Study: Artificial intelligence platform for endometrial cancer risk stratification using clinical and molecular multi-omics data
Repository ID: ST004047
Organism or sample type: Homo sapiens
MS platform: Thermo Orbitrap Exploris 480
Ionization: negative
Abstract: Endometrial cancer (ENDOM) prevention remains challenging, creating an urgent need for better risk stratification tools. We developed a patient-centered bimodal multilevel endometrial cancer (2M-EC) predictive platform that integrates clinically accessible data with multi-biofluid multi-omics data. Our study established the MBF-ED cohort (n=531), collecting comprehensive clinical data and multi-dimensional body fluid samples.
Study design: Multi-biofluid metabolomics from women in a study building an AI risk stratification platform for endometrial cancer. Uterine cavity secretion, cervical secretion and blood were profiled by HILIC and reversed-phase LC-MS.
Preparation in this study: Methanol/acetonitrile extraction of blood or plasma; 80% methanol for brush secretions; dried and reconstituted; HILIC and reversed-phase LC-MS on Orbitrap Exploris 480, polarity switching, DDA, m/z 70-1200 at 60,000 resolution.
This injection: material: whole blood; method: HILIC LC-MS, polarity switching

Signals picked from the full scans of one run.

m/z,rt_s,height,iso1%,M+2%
479.178,32,3.1e7,25,-
240.082,32,3.0e7,29,-
242.176,32,1.5e7,-,-
381.211,32,1.2e7,-,-
207.012,32,1.2e7,-,-
227.997,32,1.8e7,-,-
248.133,32,1.0e7,-,-
413.200,34,2.1e8,23,3
101.024,34,2.2e7,6,-
429.195,34,1.0e7,26,-
249.007,34,9.9e6,-,-
388.253,34,2.1e7,-,-
386.237,35,2.0e7,-,-
144.992,35,1.0e7,-,-
180.034,35,9.6e6,-,-
461.131,36,4.9e7,23,8
381.174,36,3.4e7,22,3
363.163,36,2.4e7,22,-
362.237,36,1.1e7,-,-
224.062,36,1.8e9,21,-
230.062,36,6.1e8,21,-
449.131,36,2.3e8,20,5
225.059,36,1.4e8,21,-
351.163,36,8.3e7,23,4
231.060,36,4.0e7,27,-
200.013,36,3.9e7,7,5
449.633,36,2.3e7,-,-
471.113,36,1.5e7,-,-
455.131,36,1.5e7,47,-
96.960,36,1.1e7,-,-
460.122,36,1.0e7,53,-
674.199,36,9.4e6,77,-
87.009,37,2.5e8,-,-
232.059,37,1.3e8,22,-
415.216,37,4.2e7,23,-
297.055,37,2.4e7,10,-
465.126,37,1.3e7,-,-
233.056,37,1.0e7,-,-
225.070,38,1.3e8,23,-
451.146,38,2.4e7,-,-
226.067,38,1.2e7,-,-
359.080,38,9.7e6,-,-
182.046,38,1.3e7,-,-
87.009,39,9.5e8,-,-
309.280,39,5.1e7,25,-
294.619,39,4.2e7,28,-
331.264,39,3.8e7,27,-
114.020,39,3.5e7,-,-
287.612,39,1.2e7,-,-
329.249,40,8.6e7,24,-
254.090,40,4.7e7,28,-
549.289,40,2.8e7,25,-
254.982,40,1.4e7,-,-
487.087,40,9.4e6,-,-
281.248,40,3.2e9,19,2
327.233,40,8.9e8,24,-
303.233,40,5.0e8,23,2
263.023,40,7.6e7,9,6
305.249,40,6.6e7,24,-
307.264,40,6.5e7,23,-
268.997,40,2.8e7,-,-
329.176,40,2.7e7,-,-
258.008,40,2.6e7,-,-
401.200,40,1.6e7,25,-
425.400,40,1.6e7,-,-
429.232,40,1.3e7,29,-
421.155,40,1.1e7,-,-
391.179,40,1.0e7,-,-
279.233,41,4.0e9,20,1
246.075,41,6.3e8,23,-
283.264,41,4.8e8,19,2
411.384,41,1.4e8,27,-
409.369,41,8.0e7,36,-
301.217,41,6.7e7,19,-
189.034,41,6.5e7,-,-
247.072,41,4.1e7,-,-
551.305,41,3.1e7,32,-
429.195,41,2.8e7,17,-
423.384,41,2.7e7,-,-
395.190,41,1.6e7,-,-
178.054,41,1.6e7,-,-
277.217,42,4.8e8,19,-
385.169,42,3.6e8,21,4
397.369,42,1.0e8,-,-
407.353,42,3.3e7,34,-
421.369,42,3.1e7,35,-
269.248,42,2.7e7,-,-
267.233,42,1.6e7,-,-
427.379,42,1.5e7,-,-
167.979,42,1.1e7,-,-
515.305,42,1.1e7,-,-
395.353,42,1.1e7,-,-
255.233,42,2.5e9,17,-
253.217,42,3.7e8,17,-
175.018,42,1.4e8,-,-
222.992,42,1.1e8,7,-
232.059,42,8.2e7,-,-
299.259,42,7.5e7,-,-
445.190,42,6.1e7,23,-
295.957,42,5.8e7,-,-
297.243,42,4.6e7,16,-
157.087,42,3.3e7,-,-
297.954,42,2.4e7,-,-
208.028,42,1.8e7,-,-
271.228,43,2.5e8,17,-
313.238,43,3.2e7,-,-
295.228,43,2.1e7,-,-
331.191,43,2.1e7,-,-
251.202,43,1.8e7,-,-
225.222,43,1.4e7,-,-
269.212,43,1.4e7,-,-
155.071,43,1.2e7,-,-
437.364,43,9.2e6,40,-
227.202,44,3.4e8,15,-
387.185,44,2.1e8,20,-
225.186,44,7.1e7,-,-
397.169,44,4.0e7,21,-
441.395,44,2.9e7,-,-
377.200,44,2.2e7,-,-
439.379,44,1.7e7,28,-
116.929,44,1.6e7,-,-
399.185,44,1.1e7,-,-
199.170,44,8.8e7,12,-
333.185,44,4.9e7,-,-
233.067,44,1.8e7,24,-
447.312,44,1.1e7,-,-
129.056,45,2.4e9,7,1
279.614,45,1.4e8,31,-
101.061,45,3.1e7,-,-
551.468,45,1.7e7,34,-
425.200,45,1.6e7,-,-
480.277,45,1.4e7,-,-
431.317,45,1.3e7,25,-
85.066,45,1.1e7,-,-
80.917,46,6.9e8,-,-
78.919,46,6.6e8,-,-
280.622,46,9.5e7,34,-
185.118,46,2.5e7,-,-
221.131,46,2.4e7,-,-
455.247,46,2.2e7,-,-
171.139,46,1.9e7,-,-
178.054,46,1.7e7,-,-
427.216,46,1.6e7,-,-
180.842,46,1.4e7,-,-
216.045,46,1.1e7,-,-
78.919,46,5.0e8,-,-
115.040,46,1.6e8,6,-
188.951,46,1.0e8,7,63
557.457,46,9.7e7,44,-
445.332,46,9.4e7,31,-
573.452,46,7.8e7,38,-
575.468,46,6.8e7,39,-
447.348,46,6.0e7,34,-
144.962,46,5.3e7,-,-
273.034,46,4.1e7,16,-
449.364,46,3.8e7,34,-
559.473,46,3.6e7,41,-
501.395,46,3.6e7,37,-
146.959,46,3.5e7,-,-
577.484,46,3.2e7,33,-
473.364,46,3.1e7,38,-
391.285,46,3.0e7,25,-
549.452,46,2.8e7,40,-
165.092,46,2.8e7,-,-
296.187,46,2.6e7,-,-
503.411,46,2.3e7,41,-
425.364,46,2.3e7,27,-
169.123,46,2.1e7,-,-
475.380,46,2.1e7,37,-
555.442,46,2.0e7,53,-
421.332,46,2.0e7,30,-
547.437,46,1.6e7,50,-
419.317,46,1.6e7,32,-
423.348,46,1.4e7,31,-
451.343,46,1.3e7,-,-
529.426,46,1.3e7,43,-
192.946,46,1.3e7,-,-
435.348,46,1.2e7,-,-
571.437,46,1.1e7,34,-
443.317,46,1.1e7,22,-
187.134,46,1.1e7,-,-
531.442,46,9.9e6,42,-
477.395,46,9.7e6,35,-
499.380,46,9.6e6,-,-
569.478,46,9.2e6,46,-
523.436,46,8.9e6,31,-
593.478,47,1.8e8,37,-
595.494,47,1.3e8,44,-
591.463,47,7.8e7,40,-
539.431,47,7.0e7,-,-
537.416,47,5.4e7,36,-
467.374,47,5.4e7,31,-
465.359,47,4.9e7,27,-
519.406,47,4.4e7,32,-
517.390,47,4.1e7,42,-
463.343,47,4.1e7,34,-
493.390,47,3.6e7,26,-
491.374,47,3.6e7,-,-
521.421,47,3.1e7,38,-
495.406,47,2.4e7,34,-
